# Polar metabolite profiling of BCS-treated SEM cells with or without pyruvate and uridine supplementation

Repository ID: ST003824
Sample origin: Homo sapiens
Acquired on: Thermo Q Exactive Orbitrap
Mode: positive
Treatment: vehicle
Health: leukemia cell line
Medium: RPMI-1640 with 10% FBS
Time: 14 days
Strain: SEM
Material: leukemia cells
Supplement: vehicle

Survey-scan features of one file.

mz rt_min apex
141.065 3.21 7.0e4
188.091 3.21 6.7e4
304.083 3.21 6.5e4
96.044 3.21 5.8e4
112.075 3.21 5.1e4
200.091 3.21 5.0e4
173.092 3.21 4.6e4
246.169 3.23 4.6e5
631.023 3.23 6.6e4
263.095 3.23 6.6e4
142.061 3.23 5.5e4
234.148 3.23 3.9e4
124.112 3.26 1.5e5
313.101 3.26 1.3e5
455.176 3.26 1.3e5
136.087 3.26 8.6e4
135.080 3.26 5.7e4
286.127 3.26 5.4e4
188.128 3.28 4.1e5
942.811 3.28 1.3e5
250.093 3.28 1.2e5
97.076 3.28 8.4e4
472.913 3.28 7.3e4
204.086 3.28 4.2e4
142.122 3.31 3.1e5
125.096 3.31 8.8e4
290.122 3.31 8.1e4
148.096 3.31 7.2e4
164.066 3.31 5.7e4
242.222 3.31 5.6e4
555.923 3.31 5.3e4
174.148 3.31 5.3e4
239.065 3.31 4.7e4
932.826 3.31 4.6e4
311.185 3.31 4.5e4
461.205 3.31 4.3e4
911.845 3.33 2.7e5
484.898 3.33 2.6e5
154.086 3.33 9.6e4
325.101 3.33 5.3e4
185.164 3.33 4.2e4
248.169 3.33 4.1e4
159.076 3.33 3.7e4
243.111 3.36 1.7e5
662.016 3.36 1.5e5
913.842 3.36 9.0e4
97.651 3.36 7.3e4
187.071 3.36 6.6e4
167.033 3.36 4.6e4
594.039 3.36 4.5e4
158.081 3.36 4.4e4
140.070 3.36 4.2e4
242.211 3.36 3.9e4
147.076 3.38 1.2e5
253.127 3.38 1.1e5
371.313 3.38 9.0e4
281.139 3.38 5.9e4
239.175 3.38 5.9e4
83.085 3.38 5.0e4
124.075 3.38 4.8e4
98.984 3.38 4.7e4
198.076 3.38 4.4e4
197.117 3.38 4.0e4
240.086 3.41 3.4e5
926.817 3.41 9.9e4
461.357 3.41 8.8e4
681.475 3.41 8.3e4
270.154 3.41 7.7e4
272.060 3.41 6.4e4
448.230 3.41 6.1e4
531.406 3.41 6.0e4
365.204 3.41 5.9e4
559.994 3.41 5.5e4
601.052 3.41 4.9e4
912.840 3.43 3.5e5
247.166 3.43 2.9e5
894.843 3.43 2.5e5
900.852 3.43 1.3e5
164.143 3.43 8.9e4
548.009 3.43 7.4e4
187.107 3.43 5.7e4
368.423 3.43 5.6e4
283.077 3.43 5.4e4
97.101 3.43 5.0e4
240.152 3.43 4.8e4
549.952 3.43 4.7e4
136.061 3.46 2.6e5
241.059 3.46 1.1e5
97.652 3.46 1.1e5
125.107 3.46 7.4e4
159.185 3.46 7.0e4
329.096 3.46 6.7e4
528.909 3.46 6.4e4
271.044 3.46 6.2e4
557.990 3.46 5.6e4
158.190 3.46 5.5e4
205.190 3.46 4.8e4
388.252 3.46 4.0e4
599.054 3.48 2.9e5
327.046 3.48 9.6e4
